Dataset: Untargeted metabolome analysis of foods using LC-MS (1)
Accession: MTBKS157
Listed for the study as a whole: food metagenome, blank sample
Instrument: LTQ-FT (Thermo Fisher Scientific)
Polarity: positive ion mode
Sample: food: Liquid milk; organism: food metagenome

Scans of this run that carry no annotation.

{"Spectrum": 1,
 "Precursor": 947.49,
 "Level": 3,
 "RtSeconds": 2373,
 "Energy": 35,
 "x": [479.390,599.457,884.626,894.541,916.273,918.829,927.886],
 "i": [17,5,21,10,46,38,100]}

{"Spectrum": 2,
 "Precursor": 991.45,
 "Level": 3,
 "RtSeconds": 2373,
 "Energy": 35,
 "x": [544.272,581.701,585.378,607.109,728.698,855.516,864.509,865.157,937.339,947.573,956.895,964.627,970.692],
 "i": [8,7,14,7,16,28,37,15,22,61,15,100,9]}

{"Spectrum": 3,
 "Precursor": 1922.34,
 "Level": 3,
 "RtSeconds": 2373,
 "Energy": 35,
 "x": [1725.725,1747.225,1756.618,1810.278,1822.572,1836.636,1840.546,1858.756,1863.829,1865.298,1870.143,1876.659,1878.345,1879.573,1881.397,1884.911,1889.289,1890.351,1893.338,1894.689,1895.615,1898.898,1899.943,1902.378,1905.477,1907.640,1908.814,1918.729],
 "i": [5,4,6,19,5,7,17,5,21,100,16,36,65,10,53,4,21,6,22,57,13,4,7,6,30,26,8,4]}

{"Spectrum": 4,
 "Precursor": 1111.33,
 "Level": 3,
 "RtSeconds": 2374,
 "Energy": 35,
 "x": [429.222,617.473,656.956,657.674,666.175,669.338,701.390,703.479,772.579,822.738,844.642,895.641,934.880,963.391,974.757,991.925,992.708,995.530,997.543,1029.509,1030.419,1038.200,1047.875,1056.984,1062.054,1082.339,1086.783,1090.475],
 "i": [7,17,8,23,9,19,9,13,24,6,58,20,10,22,8,55,65,44,11,16,21,11,28,8,50,100,15,40]}

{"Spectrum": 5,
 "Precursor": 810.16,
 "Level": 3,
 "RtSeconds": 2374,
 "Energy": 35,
 "x": [349.854,384.422,424.558,425.163,522.421,545.495,565.445,566.542,575.467,580.597,588.333,600.387,632.022,646.060,647.095,689.431,692.429,697.192,710.589,739.409,744.548,747.667,753.786,776.681,783.225,792.353,796.258,800.770],
 "i": [22,51,42,30,34,51,25,26,40,46,26,29,30,65,35,31,38,99,59,96,28,56,100,57,85,51,45,81]}

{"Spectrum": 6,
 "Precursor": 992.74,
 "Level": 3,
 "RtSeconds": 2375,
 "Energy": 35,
 "x": [326.797,522.861,543.296,609.684,628.820,729.558,757.448,767.374,768.571,785.437,786.712,799.109,809.422,826.517,843.538,855.591,885.484,899.339,903.200,932.453,934.985,943.763,959.371,969.207,972.842,975.226,977.294,983.376],
 "i": [12,4,10,12,6,10,6,6,17,75,20,13,14,22,20,5,8,8,20,18,16,25,17,20,8,62,25,100]}

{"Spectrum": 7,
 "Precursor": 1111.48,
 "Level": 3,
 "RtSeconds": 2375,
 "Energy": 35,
 "x": [428.894,592.623,601.468,644.471,656.176,660.091,672.789,751.193,783.880,801.143,814.927,899.310,923.035,933.465,950.861,956.535,992.511,993.413,1000.733,1001.557,1032.976,1033.792,1057.289,1058.836,1068.865,1082.455,1084.984,1097.858],
 "i": [20,19,35,45,57,38,22,17,40,23,18,19,50,20,27,32,100,38,53,17,85,29,41,23,29,74,28,26]}

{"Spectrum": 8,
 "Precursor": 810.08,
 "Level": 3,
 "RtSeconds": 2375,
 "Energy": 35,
 "x": [245.223,341.050,441.853,452.255,469.528,470.671,481.299,566.154,580.259,632.186,632.935,678.035,678.884,697.213,701.670,718.906,729.217,746.064,746.671,753.390,754.207,759.506,780.363,781.267,782.641,792.436,793.583,796.533],
 "i": [44,38,14,51,33,28,14,100,26,50,45,45,14,86,57,38,56,80,36,30,25,38,16,25,13,25,83,90]}

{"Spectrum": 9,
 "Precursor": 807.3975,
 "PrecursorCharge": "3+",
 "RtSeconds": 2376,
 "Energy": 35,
 "x": [391.311,627.017,667.272,676.148,710.761,725.444,729.401,769.221,775.084,966.725,967.487,1006.772,1007.597,1015.835,1016.597,1024.289,1064.958,1065.582,1070.559,1071.636,1350.523,1874.919,1934.279,1934.941,1967.184,1975.304,1986.855,1992.469],
 "i": [13,13,10,40,7,10,8,25,95,33,17,14,9,100,34,6,15,20,19,9,9,7,28,8,6,7,10,11]}

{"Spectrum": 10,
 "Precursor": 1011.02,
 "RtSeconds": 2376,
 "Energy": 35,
 "x": [580.738,589.686,705.383,710.627,722.161,745.973,754.838,776.892,810.298,811.348,814.281,840.531,846.915,853.451,889.433,902.552,912.279,934.080,939.687,940.510,952.533,963.217,969.823,973.373,978.325,992.359,993.234,993.890],
 "i": [14,37,12,17,13,23,15,28,86,13,12,16,12,14,22,14,14,23,24,14,15,15,14,100,17,90,81,34]}

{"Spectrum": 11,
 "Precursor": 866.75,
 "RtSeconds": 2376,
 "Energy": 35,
 "x": [662.104,699.004,710.576,776.448,777.212,810.254,811.253,834.591,853.555,854.705],
 "i": [68,24,35,35,35,100,30,27,29,55]}

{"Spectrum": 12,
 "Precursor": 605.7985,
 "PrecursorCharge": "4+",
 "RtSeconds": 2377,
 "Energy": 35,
 "x": [430.037,451.151,484.145,486.538,521.981,527.173,536.052,581.534,627.145,676.076,677.020,677.838,710.684,725.310,726.069,729.376,733.268,782.140,782.997,837.651,846.706,858.500,903.114,971.615,972.556,1070.737,1944.725,1978.154],
 "i": [4,12,7,8,8,4,24,5,10,100,10,4,21,14,13,5,4,37,4,12,5,4,5,5,4,4,5,12]}

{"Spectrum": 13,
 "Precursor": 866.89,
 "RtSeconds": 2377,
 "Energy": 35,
 "x": [646.077,662.153,699.241,754.759,757.763,810.153,834.464,837.748,852.835,854.468],
 "i": [28,57,31,33,32,100,64,34,32,59]}

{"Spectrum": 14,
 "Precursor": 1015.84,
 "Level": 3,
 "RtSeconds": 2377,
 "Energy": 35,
 "x": [450.327,468.217,581.560,652.507,680.357,681.849,772.325,841.557,848.917,854.076,897.986,901.357,919.546,922.907,923.609,932.241,939.963,941.530,942.291,949.635,957.694,958.456,959.715,966.892,968.435,972.406,973.124,989.233],
 "i": [3,4,3,5,5,4,3,4,8,3,12,5,3,3,4,8,3,6,2,6,18,16,4,100,3,2,3,3]}

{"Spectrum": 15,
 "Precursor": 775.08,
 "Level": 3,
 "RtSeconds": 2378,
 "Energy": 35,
 "x": [345.698,391.321,392.555,472.361,494.743,521.713,527.452,535.847,566.222,582.651,584.029,618.595,627.168,627.842,643.444,645.194,672.391,677.925,680.430,681.462,687.413,698.179,719.725,725.570,731.871,734.387,742.107,763.241],
 "i": [11,27,15,7,8,20,6,14,10,6,14,13,100,8,8,16,16,11,24,9,8,6,7,15,11,10,6,11]}

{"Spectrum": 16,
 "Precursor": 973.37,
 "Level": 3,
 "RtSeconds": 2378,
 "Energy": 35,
 "x": [438.292,566.373,589.190,598.650,611.856,629.773,645.911,713.436,716.945,730.544,785.130,814.286,853.806,921.309,937.596,954.608,955.650,959.412],
 "i": [18,20,10,30,14,54,40,13,45,9,17,93,90,100,53,42,51,64]}

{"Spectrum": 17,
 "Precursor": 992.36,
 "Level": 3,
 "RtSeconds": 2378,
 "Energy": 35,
 "x": [532.651,541.548,572.416,586.587,628.292,688.507,690.591,718.169,739.503,742.525,757.662,785.305,826.433,843.137,848.667,883.585,886.021,897.003,898.797,953.264,968.882,972.550,974.267,975.234,983.645],
 "i": [35,24,18,28,43,9,19,63,6,14,18,38,15,28,32,61,50,28,20,58,31,61,47,38,100]}

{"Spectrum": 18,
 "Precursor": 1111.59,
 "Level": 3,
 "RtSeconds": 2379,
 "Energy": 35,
 "x": [385.434,472.509,487.383,556.195,586.143,627.762,644.318,712.873,722.277,740.582,758.662,773.422,798.690,809.628,962.780,972.749,992.398,1002.459,1028.915,1033.436,1041.936,1042.766,1047.674,1057.284,1062.228,1072.929,1081.917,1097.929],
 "i": [13,5,11,15,14,10,8,5,24,6,6,10,5,6,59,5,100,27,36,29,8,7,16,95,30,5,15,19]}

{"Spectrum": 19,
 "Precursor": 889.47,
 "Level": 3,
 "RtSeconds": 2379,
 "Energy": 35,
 "x": [253.431,427.286,544.720,628.516,685.645,758.886,814.964,849.509,852.947,858.821],
 "i": [69,100,83,43,88,51,100,86,78,91]}

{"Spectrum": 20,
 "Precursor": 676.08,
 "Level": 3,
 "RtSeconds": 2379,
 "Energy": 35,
 "x": [378.987,478.562,509.088,512.774,521.241,544.056,557.843,561.739,578.931,589.462,592.435,593.314,601.661,610.557,618.212,627.044,628.010,666.870,667.477],
 "i": [2,2,2,3,3,2,11,3,3,3,3,2,5,12,29,100,11,14,4]}

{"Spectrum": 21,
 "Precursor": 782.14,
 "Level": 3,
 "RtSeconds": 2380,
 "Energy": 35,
 "x": [251.201,487.348,494.882,517.886,557.822,570.342,593.638,601.773,615.427,618.464,626.870,627.532,643.460,663.675,664.907,667.323,675.823,676.489,681.559,702.288,709.648,723.778,724.514,725.636,733.086,733.798,763.931,773.018],
 "i": [8,5,10,3,4,7,7,15,14,12,56,46,5,5,5,84,82,40,5,10,5,13,30,8,100,9,22,22]}

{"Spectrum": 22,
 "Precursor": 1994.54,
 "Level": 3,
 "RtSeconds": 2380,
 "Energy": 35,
 "x": [1841.926,1860.413,1877.215,1900.910,1915.194,1926.808,1927.968,1928.717,1933.166,1940.242,1941.621,1946.369,1950.719,1951.473,1957.712,1959.559,1966.981,1969.282,1971.805,1974.071,1975.884,1981.098,1981.939,1983.500,1986.958,1987.662,1988.400,1990.408],
 "i": [4,10,4,8,7,3,4,7,4,5,13,8,4,6,4,13,4,9,4,9,7,13,8,6,13,100,3,61]}

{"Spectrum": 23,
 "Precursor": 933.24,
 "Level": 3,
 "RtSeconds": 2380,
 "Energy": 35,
 "x": [258.151,512.616,576.556,600.100,654.243,665.265,758.546,796.636,814.130,839.600,889.216],
 "i": [53,19,30,49,19,15,40,13,100,29,26]}

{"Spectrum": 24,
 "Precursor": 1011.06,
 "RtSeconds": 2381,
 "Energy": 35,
 "x": [589.507,646.057,654.245,701.672,705.651,710.820,746.149,746.984,757.559,776.892,795.488,801.222,810.252,811.093,814.886,851.355,853.604,895.771,927.101,939.661,967.674,970.525,973.090,976.907,983.396,992.527,993.459,997.417],
 "i": [10,8,8,9,14,28,23,12,12,10,9,12,42,25,11,8,13,8,8,11,9,11,80,14,10,100,19,8]}

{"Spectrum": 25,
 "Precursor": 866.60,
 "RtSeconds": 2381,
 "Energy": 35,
 "x": [661.974,710.656,722.475,746.412,810.258,811.421,813.272,850.563,853.469,854.483],
 "i": [80,36,44,39,100,39,36,53,59,95]}

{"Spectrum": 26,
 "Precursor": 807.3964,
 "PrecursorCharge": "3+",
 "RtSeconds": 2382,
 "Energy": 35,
 "x": [391.355,627.134,667.160,676.057,725.572,729.002,763.884,768.928,769.563,775.106,782.263,903.933,966.500,967.232,1006.767,1007.622,1015.821,1016.663,1065.301,1066.116,1070.584,1071.634,1092.872,1946.166,1959.520,1970.825,1987.611,1996.028],
 "i": [10,8,5,38,9,8,7,15,9,100,8,7,15,29,13,6,87,27,24,9,16,7,8,8,7,8,16,13]}

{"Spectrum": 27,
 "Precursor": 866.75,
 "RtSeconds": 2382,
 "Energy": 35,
 "x": [662.315,705.378,710.747,722.506,809.899,810.631,814.200,826.670,850.399,852.856,854.549],
 "i": [60,29,38,37,58,100,32,39,31,56,57]}

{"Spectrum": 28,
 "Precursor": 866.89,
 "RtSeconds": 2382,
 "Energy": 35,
 "x": [646.091,662.025,700.910,776.850,810.357,811.305,812.168,814.697,827.076,850.374,853.319,854.686],
 "i": [31,36,22,27,93,38,25,25,35,23,29,100]}

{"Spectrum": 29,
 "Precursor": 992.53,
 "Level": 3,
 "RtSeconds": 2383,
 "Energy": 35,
 "x": [422.236,424.929,524.369,530.700,628.770,713.354,734.555,767.521,769.373,784.945,785.573,786.293,799.194,826.637,880.564,901.377,917.144,926.176,926.942,954.286,959.661,962.392,963.038,966.325,970.751,974.550,975.656,977.480],
 "i": [8,13,22,11,44,8,15,9,10,19,100,12,23,16,12,18,15,30,14,31,29,24,14,28,11,44,43,19]}

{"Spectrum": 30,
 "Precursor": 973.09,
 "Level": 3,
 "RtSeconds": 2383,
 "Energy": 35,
 "x": [628.766,646.073,807.769,822.590,881.994,929.849,937.352,939.790,955.907,956.853],
 "i": [36,47,100,30,28,26,66,22,32,36]}

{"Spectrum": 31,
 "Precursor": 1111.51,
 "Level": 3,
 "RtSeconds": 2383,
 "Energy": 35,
 "x": [342.318,585.234,600.629,628.711,632.473,671.206,713.839,722.540,738.690,754.534,767.850,800.540,836.470,846.795,866.685,895.429,897.628,900.827,983.370,992.527,994.656,1000.385,1001.776,1030.739,1057.529,1082.430,1085.686,1090.021],
 "i": [10,36,15,14,9,16,10,30,26,9,22,36,19,11,47,13,36,12,18,100,13,37,23,12,84,45,32,45]}

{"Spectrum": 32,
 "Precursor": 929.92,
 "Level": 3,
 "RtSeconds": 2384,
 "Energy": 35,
 "x": [251.958,486.249,557.005,621.441,628.649,889.665,911.582],
 "i": [6,25,3,4,7,100,8]}

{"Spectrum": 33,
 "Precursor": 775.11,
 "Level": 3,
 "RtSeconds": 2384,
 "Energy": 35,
 "x": [238.192,275.331,292.273,293.181,329.062,373.401,374.268,386.699,391.158,438.024,521.416,535.846,553.603,572.363,619.053,627.075,628.099,639.418,641.821,643.528,676.712,678.023,696.397,705.089,725.689,730.311,742.485,753.778],
 "i": [8,16,20,10,3,37,8,39,14,6,44,12,3,6,15,100,19,15,15,5,15,18,4,8,6,14,25,23]}

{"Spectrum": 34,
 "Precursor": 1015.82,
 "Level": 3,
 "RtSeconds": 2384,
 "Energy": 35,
 "x": [394.645,468.397,469.560,546.660,581.351,582.416,643.423,662.368,680.349,681.265,709.265,754.592,772.526,848.367,849.176,892.554,897.450,898.108,903.638,957.850,966.559,967.196,997.970],
 "i": [3,3,2,3,3,3,2,3,8,3,2,3,4,5,18,4,11,12,8,49,100,75,5]}

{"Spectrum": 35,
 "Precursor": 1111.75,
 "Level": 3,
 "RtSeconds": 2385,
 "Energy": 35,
 "x": [407.984,437.328,454.547,497.183,554.319,665.473,713.900,722.997,740.117,799.544,887.845,962.719,972.804,983.799,992.955,1000.594,1012.773,1028.247,1031.377,1033.588,1048.942,1056.592,1057.217,1078.815,1082.119,1087.758,1097.956,1100.637],
 "i": [9,9,6,8,9,24,18,15,7,6,33,100,12,11,22,14,17,15,6,30,6,41,15,12,19,9,41,13]}

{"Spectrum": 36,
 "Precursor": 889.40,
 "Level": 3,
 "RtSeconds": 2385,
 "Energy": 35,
 "x": [427.414,559.624,601.494,614.505,627.225,663.284,670.585,722.261,774.579,776.949,778.598,785.660,811.933,814.853,827.778,853.275,869.986,870.899,874.182,875.824,877.144],
 "i": [41,52,43,51,100,22,21,83,19,93,40,56,12,57,6,98,47,24,10,9,34]}

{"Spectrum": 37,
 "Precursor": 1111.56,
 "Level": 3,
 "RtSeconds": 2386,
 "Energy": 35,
 "x": [338.288,506.096,541.046,571.148,658.058,686.254,713.496,733.587,744.273,777.204,826.903,896.416,932.575,1001.410,1033.185,1071.373,1081.736,1085.550,1097.970],
 "i": [26,15,15,11,9,49,20,40,15,26,7,15,6,49,100,13,42,32,69]}

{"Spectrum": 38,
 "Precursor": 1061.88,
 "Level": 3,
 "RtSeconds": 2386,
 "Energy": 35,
 "x": [364.951,471.993,522.360,756.710,758.664,810.098,892.431,1016.211,1018.220,1039.114,1047.855],
 "i": [15,53,6,21,8,49,12,30,100,5,8]}

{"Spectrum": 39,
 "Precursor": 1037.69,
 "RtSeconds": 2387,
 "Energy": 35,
 "x": [810.251,841.205,983.671,1002.048,1005.091,1006.008,1018.453,1021.385],
 "i": [3,3,4,2,26,3,8,100]}

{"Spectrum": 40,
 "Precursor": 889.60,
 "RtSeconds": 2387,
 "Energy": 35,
 "x": [810.692,859.321,861.679,873.117,875.630,877.081],
 "i": [2,3,34,6,100,3]}

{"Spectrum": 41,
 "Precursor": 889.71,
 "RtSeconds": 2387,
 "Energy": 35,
 "x": [810.259,859.167,861.740,865.029,873.202,875.696],
 "i": [2,3,32,2,7,100]}

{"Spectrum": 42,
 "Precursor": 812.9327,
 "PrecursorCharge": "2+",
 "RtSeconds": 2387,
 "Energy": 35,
 "x": [625.448,642.323,657.543,682.120,683.329,690.332,726.075,739.922,741.495,747.128,748.009,751.474,754.987,770.460,780.878,790.480,795.346,796.012,804.661,827.458,833.264,884.545,983.586,994.944,1000.154,1152.717,1266.798,1379.815],
 "i": [10,47,2,3,3,11,2,26,4,3,6,3,16,4,4,10,7,11,5,5,6,6,100,3,3,2,4,5]}

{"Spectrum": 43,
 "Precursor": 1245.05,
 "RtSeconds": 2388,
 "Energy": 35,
 "x": [810.126,1201.782,1202.428,1205.184,1205.901,1207.819,1209.360,1221.832,1225.358,1226.546],
 "i": [6,3,3,2,33,2,11,14,100,5]}

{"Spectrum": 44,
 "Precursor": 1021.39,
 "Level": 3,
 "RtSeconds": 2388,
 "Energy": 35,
 "x": [810.071,897.887,951.640,967.313,978.620,983.065,983.883,988.549,1002.111,1005.097,1006.142,1006.830,1008.849],
 "i": [9,2,2,2,4,4,2,2,20,100,3,4,3]}

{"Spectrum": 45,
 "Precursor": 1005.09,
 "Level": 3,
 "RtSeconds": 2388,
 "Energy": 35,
 "x": [469.153,470.384,540.327,589.385,596.766,628.805,653.911,710.689,746.234,787.158,788.145,796.338,809.614,810.293,811.084,812.584,822.468,840.750,901.242,935.457,939.506,940.988,945.190,946.046,967.216,983.558,984.245,986.313],
 "i": [18,28,20,20,27,21,34,33,27,36,18,22,18,89,20,25,24,21,53,27,22,19,40,21,46,100,24,29]}

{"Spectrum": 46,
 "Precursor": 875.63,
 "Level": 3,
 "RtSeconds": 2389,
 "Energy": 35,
 "x": [699.413,805.513,810.268,846.834,848.778,859.193,861.641,862.530,863.447,864.560,865.716],
 "i": [2,2,6,4,2,8,100,4,2,2,2]}

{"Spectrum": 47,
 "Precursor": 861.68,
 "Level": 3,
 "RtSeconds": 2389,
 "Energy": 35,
 "x": [477.947,632.871,635.270,645.138,656.181,662.367,699.337,710.646,711.513,741.542,742.504,754.622,765.527,769.518,787.687,801.271,801.909,810.010,811.553,829.540,830.313,839.132,842.775,845.383,846.376,847.285,848.560,849.451],
 "i": [32,47,35,31,21,28,28,41,13,19,34,26,14,31,21,29,15,92,26,25,14,22,35,16,16,35,100,23]}

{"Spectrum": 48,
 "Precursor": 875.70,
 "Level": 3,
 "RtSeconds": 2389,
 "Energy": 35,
 "x": [655.989,810.363,848.145,859.209,861.698,862.562],
 "i": [2,5,4,11,100,4]}

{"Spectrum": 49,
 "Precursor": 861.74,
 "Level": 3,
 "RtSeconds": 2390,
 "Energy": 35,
 "x": [379.314,591.589,594.880,607.009,610.331,635.650,645.973,654.502,655.587,656.494,696.918,710.428,713.343,721.188,725.753,737.660,742.089,755.139,803.052,810.305,811.034,812.762,819.651,824.909,829.248,835.765,845.849,848.496],
 "i": [9,9,9,26,8,13,14,9,32,8,12,19,9,26,18,22,16,11,9,100,8,24,14,18,14,9,20,44]}

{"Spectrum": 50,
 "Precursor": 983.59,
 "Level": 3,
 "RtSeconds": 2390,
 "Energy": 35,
 "x": [867.604,884.520,939.721,955.576,965.601,966.596],
 "i": [3,24,3,100,3,3]}

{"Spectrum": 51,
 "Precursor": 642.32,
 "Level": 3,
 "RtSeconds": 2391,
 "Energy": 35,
 "x": [284.217,319.928,365.243,369.359,397.207,413.128,468.534,478.345,488.321,489.826,494.329,496.351,508.199,579.419,597.253,607.235,624.861,625.471],
 "i": [10,4,9,4,20,2,9,15,2,2,6,48,35,4,11,27,18,100]}
